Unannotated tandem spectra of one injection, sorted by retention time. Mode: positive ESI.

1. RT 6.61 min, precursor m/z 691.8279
[99.074 → 22, 101.090 → 30, 108.080 → 51, 115.073 → 39, 117.087 → 66, 137.103 → 37, 166.123 → 34, 175.129 → 100, 195.146 → 32, 215.147 → 36, 233.171 → 33, 244.164 → 25, 253.844 → 28, 291.218 → 22]

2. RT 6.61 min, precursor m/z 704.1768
[108.078 → 8, 115.068 → 6, 117.088 → 13, 137.107 → 6, 175.134 → 8, 194.774 → 7, 233.175 → 6, 244.170 → 7, 262.200 → 5, 349.253 → 5, 365.137 → 100, 366.137 → 12, 407.308 → 5, 496.336 → 5]

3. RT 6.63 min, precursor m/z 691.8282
[99.074 → 50, 108.081 → 60, 117.086 → 100, 137.102 → 57, 157.116 → 24, 166.123 → 33, 175.129 → 83, 195.145 → 27, 195.803 → 33, 215.149 → 34, 233.173 → 68, 273.192 → 39, 447.295 → 22, 679.458 → 29]

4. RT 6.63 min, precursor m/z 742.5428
[99.075 → 14, 108.081 → 33, 115.072 → 16, 117.086 → 100, 137.102 → 23, 175.130 → 81, 176.132 → 23, 233.173 → 80, 291.218 → 21, 349.259 → 22, 360.773 → 11, 368.266 → 11, 407.304 → 12, 434.296 → 18]

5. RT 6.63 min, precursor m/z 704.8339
[99.075 → 6, 101.094 → 10, 115.074 → 6, 117.087 → 17, 137.102 → 5, 166.124 → 9, 175.129 → 11, 232.802 → 8, 233.169 → 8, 261.132 → 7, 305.871 → 7, 365.136 → 100, 366.139 → 35, 599.433 → 5]

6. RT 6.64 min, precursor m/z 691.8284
[99.074 → 31, 108.080 → 80, 115.070 → 54, 117.087 → 100, 137.102 → 46, 157.118 → 26, 166.125 → 49, 175.130 → 69, 186.122 → 31, 195.149 → 27, 215.143 → 35, 233.173 → 57, 244.167 → 37, 447.294 → 32]

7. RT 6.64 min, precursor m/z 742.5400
[87.038 → 21, 99.074 → 35, 101.090 → 27, 108.081 → 68, 115.066 → 18, 117.087 → 100, 137.103 → 27, 157.113 → 21, 166.128 → 27, 175.130 → 67, 195.150 → 26, 233.174 → 70, 291.214 → 27, 433.305 → 14]

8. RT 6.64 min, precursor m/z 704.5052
[108.081 → 6, 117.088 → 11, 157.121 → 7, 174.074 → 6, 193.769 → 7, 213.114 → 7, 233.175 → 10, 330.886 → 5, 331.208 → 5, 349.258 → 6, 358.201 → 7, 365.136 → 100, 366.138 → 8, 367.163 → 6]

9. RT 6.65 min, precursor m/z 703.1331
[99.076 → 16, 108.081 → 18, 117.085 → 20, 157.114 → 20, 175.087 → 14, 175.130 → 29, 233.172 → 22, 305.864 → 19, 365.134 → 100, 366.140 → 19, 438.788 → 15, 447.286 → 14, 467.307 → 16, 496.824 → 17]

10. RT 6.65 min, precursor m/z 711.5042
[99.077 → 25, 108.080 → 16, 117.087 → 42, 175.130 → 24, 233.173 → 41, 337.106 → 20, 349.256 → 12, 365.139 → 100, 366.141 → 77, 367.140 → 26, 447.296 → 24, 485.852 → 13, 679.473 → 12, 707.810 → 14]

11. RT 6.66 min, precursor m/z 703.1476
[99.074 → 12, 108.080 → 12, 115.070 → 29, 117.087 → 34, 137.102 → 13, 186.121 → 15, 195.144 → 13, 233.175 → 20, 262.194 → 12, 351.731 → 15, 365.137 → 100, 366.141 → 13, 467.808 → 14, 496.338 → 14]

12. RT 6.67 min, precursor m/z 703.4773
[87.038 → 12, 99.075 → 22, 101.091 → 12, 115.071 → 12, 117.086 → 33, 166.124 → 17, 175.129 → 28, 233.176 → 45, 267.841 → 12, 349.256 → 14, 365.134 → 100, 366.138 → 17, 367.264 → 12, 448.316 → 12]

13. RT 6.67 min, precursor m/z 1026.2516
[87.039 → 20, 99.075 → 24, 108.082 → 17, 115.067 → 19, 117.087 → 73, 157.119 → 32, 166.127 → 25, 175.130 → 100, 204.148 → 31, 233.174 → 54, 262.199 → 30, 291.213 → 53, 320.239 → 18, 407.298 → 17]

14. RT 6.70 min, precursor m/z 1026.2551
[99.076 → 28, 115.069 → 54, 117.087 → 47, 137.100 → 17, 157.118 → 44, 166.128 → 18, 175.129 → 100, 195.144 → 20, 224.174 → 15, 233.175 → 75, 291.214 → 53, 349.257 → 25, 407.287 → 22, 657.474 → 19]

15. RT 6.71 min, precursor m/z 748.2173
[87.038 → 21, 99.076 → 20, 117.086 → 67, 157.117 → 41, 166.122 → 20, 175.130 → 100, 186.121 → 38, 195.146 → 37, 224.169 → 21, 233.174 → 35, 244.166 → 21, 253.844 → 32, 389.254 → 35, 745.181 → 23]

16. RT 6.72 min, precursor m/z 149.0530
[102.947 → 4, 105.028 → 19, 116.963 → 3, 122.062 → 4, 122.085 → 3, 149.056 → 100]

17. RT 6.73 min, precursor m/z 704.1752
[99.075 → 16, 101.089 → 12, 108.081 → 13, 117.085 → 35, 137.103 → 19, 166.124 → 9, 175.130 → 30, 233.175 → 24, 261.136 → 13, 267.179 → 12, 291.217 → 14, 365.134 → 100, 366.139 → 18, 386.220 → 11]

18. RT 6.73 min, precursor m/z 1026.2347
[108.081 → 67, 115.072 → 29, 117.088 → 100, 137.101 → 43, 157.118 → 27, 159.138 → 32, 166.123 → 43, 175.131 → 78, 195.145 → 27, 204.151 → 25, 233.173 → 75, 234.181 → 29, 262.193 → 38, 291.215 → 26]

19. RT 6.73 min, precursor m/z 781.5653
[87.037 → 24, 99.075 → 20, 101.093 → 22, 108.081 → 13, 115.068 → 23, 117.087 → 100, 157.122 → 13, 166.124 → 18, 175.131 → 54, 233.171 → 62, 291.207 → 17, 349.258 → 22, 483.349 → 16, 781.557 → 14]

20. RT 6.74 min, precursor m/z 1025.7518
[101.090 → 36, 108.078 → 21, 115.070 → 26, 117.086 → 55, 157.117 → 41, 159.136 → 42, 175.129 → 97, 233.173 → 100, 262.195 → 55, 291.217 → 64, 320.235 → 26, 349.263 → 34, 367.267 → 36, 378.277 → 25]

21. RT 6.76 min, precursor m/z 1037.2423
[99.075 → 43, 101.091 → 78, 115.071 → 51, 117.087 → 91, 157.119 → 57, 175.131 → 98, 186.121 → 100, 215.142 → 65, 233.169 → 52, 244.164 → 91, 273.185 → 97, 302.207 → 80, 331.228 → 55, 795.553 → 48]

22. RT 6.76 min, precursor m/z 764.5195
[87.040 → 20, 101.090 → 18, 117.086 → 57, 137.105 → 17, 157.119 → 20, 175.109 → 16, 175.129 → 47, 204.150 → 24, 233.176 → 32, 283.264 → 29, 291.153 → 18, 349.268 → 21, 706.145 → 33, 764.530 → 100]

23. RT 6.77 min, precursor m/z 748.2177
[99.072 → 46, 108.082 → 38, 117.087 → 100, 137.102 → 36, 166.126 → 40, 175.128 → 47, 186.122 → 36, 195.147 → 29, 204.150 → 25, 233.175 → 50, 279.196 → 25, 283.257 → 29, 291.215 → 29, 398.273 → 27]

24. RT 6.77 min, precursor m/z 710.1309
[117.086 → 7, 137.103 → 7, 157.118 → 6, 166.124 → 8, 175.130 → 12, 233.175 → 9, 365.134 → 69, 366.142 → 16, 706.148 → 26, 706.482 → 100, 706.816 → 81, 707.148 → 38, 707.489 → 19, 707.822 → 9]

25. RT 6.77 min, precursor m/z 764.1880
[87.037 → 20, 99.076 → 46, 115.069 → 17, 117.085 → 21, 175.129 → 34, 177.109 → 13, 232.114 → 15, 233.169 → 36, 409.278 → 13, 679.448 → 21, 706.500 → 15, 706.821 → 15, 737.504 → 17, 764.195 → 100]

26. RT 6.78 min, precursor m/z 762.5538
[99.075 → 87, 115.072 → 41, 117.085 → 72, 175.131 → 90, 195.149 → 63, 232.115 → 62, 233.175 → 45, 233.789 → 40, 283.262 → 65, 284.268 → 46, 306.203 → 100, 445.236 → 94, 647.413 → 44, 706.481 → 72]

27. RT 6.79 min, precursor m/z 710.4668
[81.025 → 7, 115.069 → 6, 117.085 → 7, 137.103 → 8, 175.133 → 6, 233.174 → 6, 365.135 → 100, 366.140 → 15, 367.139 → 6, 679.444 → 6, 706.484 → 31, 706.816 → 65, 707.151 → 43, 707.487 → 17]

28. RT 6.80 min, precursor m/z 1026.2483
[99.076 → 22, 101.092 → 24, 117.087 → 65, 157.116 → 41, 159.135 → 41, 166.123 → 30, 175.129 → 100, 204.152 → 30, 233.172 → 42, 262.193 → 23, 291.215 → 43, 349.260 → 43, 367.271 → 26, 465.339 → 19]

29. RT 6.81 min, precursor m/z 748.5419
[99.075 → 31, 108.080 → 75, 117.086 → 94, 157.117 → 60, 166.126 → 53, 175.129 → 100, 186.123 → 28, 195.145 → 31, 215.146 → 45, 233.175 → 52, 244.162 → 30, 389.249 → 33, 447.282 → 33, 505.330 → 33]

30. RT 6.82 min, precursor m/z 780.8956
[99.074 → 16, 108.081 → 20, 115.070 → 17, 117.085 → 100, 137.101 → 34, 157.116 → 38, 166.126 → 32, 175.129 → 77, 176.128 → 23, 215.164 → 22, 233.173 → 65, 262.195 → 17, 291.216 → 36, 349.259 → 26]

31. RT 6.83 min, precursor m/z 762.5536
[81.058 → 44, 99.074 → 42, 115.074 → 100, 117.085 → 45, 137.102 → 70, 159.136 → 47, 175.130 → 59, 247.821 → 69, 329.205 → 49, 347.306 → 43, 563.380 → 61, 612.409 → 68, 706.153 → 47, 706.485 → 77]

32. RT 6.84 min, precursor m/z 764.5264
[87.039 → 14, 108.079 → 31, 117.084 → 25, 157.117 → 12, 175.131 → 33, 176.134 → 11, 195.148 → 14, 262.197 → 10, 283.263 → 18, 357.201 → 10, 706.146 → 10, 706.505 → 12, 762.529 → 24, 764.527 → 100]

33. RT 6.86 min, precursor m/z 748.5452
[87.039 → 32, 115.070 → 45, 117.087 → 86, 137.102 → 31, 157.122 → 25, 166.125 → 45, 175.130 → 100, 195.147 → 41, 195.804 → 31, 233.172 → 37, 244.164 → 27, 273.189 → 35, 283.262 → 50, 291.217 → 37]

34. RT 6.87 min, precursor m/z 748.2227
[99.074 → 60, 101.091 → 31, 108.083 → 47, 117.085 → 100, 137.102 → 69, 166.123 → 69, 175.129 → 82, 186.122 → 34, 195.146 → 73, 215.150 → 34, 233.172 → 61, 283.260 → 32, 291.217 → 30, 389.256 → 31]

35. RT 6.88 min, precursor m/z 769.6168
[115.070 → 30, 157.122 → 16, 166.127 → 14, 175.129 → 12, 186.119 → 10, 215.146 → 10, 244.164 → 13, 309.281 → 17, 316.247 → 10, 339.024 → 10, 349.254 → 11, 447.296 → 17, 484.325 → 10, 769.621 → 100]

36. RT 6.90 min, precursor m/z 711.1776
[99.076 → 15, 117.086 → 29, 137.108 → 17, 157.121 → 15, 166.125 → 23, 175.131 → 37, 206.134 → 15, 233.172 → 25, 243.154 → 11, 365.136 → 100, 366.137 → 60, 563.375 → 13, 706.479 → 11, 707.486 → 18]

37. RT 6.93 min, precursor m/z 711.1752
[108.079 → 28, 117.086 → 24, 166.127 → 13, 175.129 → 42, 195.149 → 14, 196.147 → 22, 215.140 → 14, 233.174 → 26, 253.850 → 13, 365.136 → 100, 366.139 → 59, 621.416 → 16, 707.482 → 22, 709.594 → 14]

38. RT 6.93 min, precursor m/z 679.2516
[99.076 → 2, 108.080 → 6, 117.087 → 8, 166.125 → 2, 175.129 → 10, 176.137 → 2, 233.170 → 4, 282.278 → 2, 337.103 → 51, 338.105 → 12, 339.116 → 3, 365.135 → 100, 366.138 → 25, 367.148 → 4]

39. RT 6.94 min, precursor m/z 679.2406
[108.080 → 4, 115.076 → 3, 117.085 → 6, 157.120 → 3, 175.131 → 4, 233.168 → 4, 247.839 → 2, 337.104 → 46, 338.106 → 12, 339.108 → 2, 349.255 → 2, 365.135 → 100, 366.140 → 23, 625.391 → 2]

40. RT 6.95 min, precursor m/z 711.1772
[87.036 → 25, 99.072 → 17, 108.080 → 38, 117.086 → 53, 157.123 → 15, 166.127 → 25, 175.130 → 39, 233.174 → 31, 365.139 → 100, 366.139 → 42, 445.270 → 15, 679.442 → 14, 707.580 → 16, 709.587 → 19]

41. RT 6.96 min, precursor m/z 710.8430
[87.040 → 9, 115.067 → 7, 117.086 → 20, 137.102 → 14, 157.119 → 8, 166.127 → 10, 175.130 → 13, 365.135 → 100, 366.136 → 30, 367.152 → 7, 505.332 → 10, 706.829 → 9, 707.145 → 13, 707.492 → 9]

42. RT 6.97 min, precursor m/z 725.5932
[101.090 → 9, 117.082 → 15, 175.129 → 9, 186.121 → 14, 251.810 → 11, 439.202 → 13, 495.265 → 30, 551.318 → 15, 552.334 → 15, 607.397 → 26, 608.386 → 11, 663.455 → 71, 664.480 → 27, 725.593 → 100]

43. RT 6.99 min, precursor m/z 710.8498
[99.074 → 18, 115.075 → 7, 117.086 → 17, 137.102 → 10, 157.119 → 9, 175.132 → 16, 233.176 → 8, 244.163 → 9, 365.138 → 100, 366.141 → 33, 389.243 → 9, 707.150 → 9, 707.493 → 8, 707.581 → 15]

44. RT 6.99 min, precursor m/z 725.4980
[117.088 → 25, 175.129 → 46, 233.179 → 28, 291.212 → 22, 309.276 → 21, 495.254 → 22, 496.283 → 20, 551.323 → 23, 607.386 → 49, 663.456 → 100, 664.463 → 16, 665.455 → 34, 685.437 → 29, 725.496 → 26]

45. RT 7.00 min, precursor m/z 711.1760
[87.036 → 11, 99.074 → 20, 108.076 → 10, 115.068 → 11, 117.088 → 33, 175.129 → 25, 215.145 → 11, 233.172 → 19, 331.231 → 10, 337.114 → 9, 365.135 → 100, 366.136 → 51, 563.377 → 9, 707.575 → 13]

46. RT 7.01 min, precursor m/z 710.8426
[108.081 → 25, 115.068 → 17, 117.087 → 34, 137.102 → 13, 166.124 → 21, 175.130 → 20, 215.148 → 10, 233.174 → 26, 273.189 → 11, 365.133 → 100, 366.141 → 21, 679.459 → 9, 707.572 → 10, 708.591 → 13]

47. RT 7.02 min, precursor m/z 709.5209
[108.085 → 9, 117.086 → 8, 157.120 → 6, 175.132 → 7, 195.148 → 5, 215.140 → 6, 365.134 → 100, 366.135 → 19, 706.149 → 20, 706.482 → 20, 706.818 → 10, 707.149 → 6, 707.497 → 5, 707.584 → 8]

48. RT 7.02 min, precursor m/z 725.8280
[99.074 → 24, 117.087 → 23, 137.104 → 21, 166.126 → 29, 233.173 → 28, 309.294 → 27, 409.265 → 22, 495.260 → 34, 551.336 → 28, 607.389 → 39, 663.456 → 54, 664.459 → 44, 665.464 → 22, 725.831 → 100]

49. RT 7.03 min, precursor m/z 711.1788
[99.075 → 17, 108.079 → 31, 115.071 → 48, 117.087 → 71, 137.103 → 25, 166.127 → 23, 175.130 → 64, 186.124 → 20, 215.144 → 21, 233.172 → 43, 365.136 → 100, 366.137 → 59, 708.576 → 28, 709.592 → 17]

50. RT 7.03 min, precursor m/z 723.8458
[117.088 → 43, 160.150 → 30, 166.123 → 29, 175.130 → 47, 193.776 → 34, 195.149 → 36, 233.171 → 36, 283.262 → 61, 311.178 → 27, 356.706 → 32, 551.332 → 48, 607.388 → 36, 663.457 → 100, 685.440 → 46]

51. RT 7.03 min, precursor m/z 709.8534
[108.082 → 20, 117.085 → 18, 166.126 → 9, 175.128 → 18, 195.799 → 8, 215.146 → 12, 337.230 → 7, 365.136 → 100, 366.139 → 28, 563.384 → 10, 706.147 → 13, 706.484 → 24, 706.818 → 12, 707.149 → 15]

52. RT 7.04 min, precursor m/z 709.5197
[108.081 → 15, 117.087 → 16, 137.103 → 12, 157.119 → 15, 166.126 → 10, 175.128 → 14, 186.124 → 11, 195.147 → 13, 233.174 → 18, 365.136 → 100, 366.137 → 22, 706.154 → 22, 706.479 → 15, 707.579 → 17]

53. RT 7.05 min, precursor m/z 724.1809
[175.134 → 22, 213.120 → 19, 233.175 → 41, 283.258 → 35, 290.155 → 21, 351.223 → 22, 495.263 → 32, 551.322 → 25, 552.332 → 20, 663.455 → 100, 664.462 → 26, 665.466 → 20, 685.430 → 20, 721.597 → 20]

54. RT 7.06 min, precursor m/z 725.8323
[101.094 → 18, 115.069 → 27, 117.087 → 48, 175.129 → 30, 204.158 → 24, 233.173 → 44, 273.202 → 17, 291.217 → 26, 495.265 → 19, 551.320 → 25, 607.397 → 22, 663.454 → 49, 664.449 → 38, 725.831 → 100]

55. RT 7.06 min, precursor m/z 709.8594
[108.080 → 20, 117.085 → 27, 137.104 → 12, 159.129 → 9, 166.125 → 14, 175.132 → 18, 233.175 → 11, 365.135 → 100, 366.140 → 20, 563.375 → 9, 706.151 → 12, 706.481 → 14, 706.810 → 10, 707.583 → 15]

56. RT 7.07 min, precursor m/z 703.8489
[87.038 → 17, 99.074 → 33, 108.080 → 31, 117.087 → 60, 137.103 → 23, 157.118 → 18, 166.125 → 42, 175.131 → 77, 195.145 → 18, 204.151 → 16, 233.174 → 56, 291.212 → 29, 365.137 → 100, 366.143 → 19]

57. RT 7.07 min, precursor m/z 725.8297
[99.076 → 15, 117.087 → 24, 175.128 → 16, 224.170 → 18, 233.178 → 11, 235.159 → 11, 302.208 → 11, 495.261 → 16, 607.385 → 11, 608.389 → 14, 663.457 → 50, 664.447 → 21, 665.456 → 11, 725.833 → 100]

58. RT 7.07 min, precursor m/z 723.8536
[108.080 → 29, 115.070 → 50, 117.088 → 29, 166.127 → 22, 175.125 → 24, 233.171 → 69, 261.131 → 58, 284.268 → 22, 327.176 → 24, 514.390 → 28, 525.863 → 29, 552.332 → 26, 663.451 → 100, 664.468 → 28]

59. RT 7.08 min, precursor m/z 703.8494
[87.037 → 25, 99.076 → 18, 101.090 → 20, 108.081 → 49, 115.070 → 42, 117.086 → 88, 118.089 → 16, 137.103 → 49, 166.124 → 36, 175.130 → 100, 195.148 → 16, 233.175 → 45, 291.211 → 18, 365.136 → 80]

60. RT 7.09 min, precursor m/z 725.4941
[87.038 → 14, 99.072 → 17, 108.082 → 19, 117.086 → 64, 137.104 → 28, 175.133 → 26, 233.169 → 21, 291.220 → 33, 447.301 → 19, 551.331 → 19, 663.454 → 56, 721.627 → 14, 723.846 → 20, 725.495 → 100]

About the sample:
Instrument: maXis
Run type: blank
Title: DrugMetabolism
MassIVE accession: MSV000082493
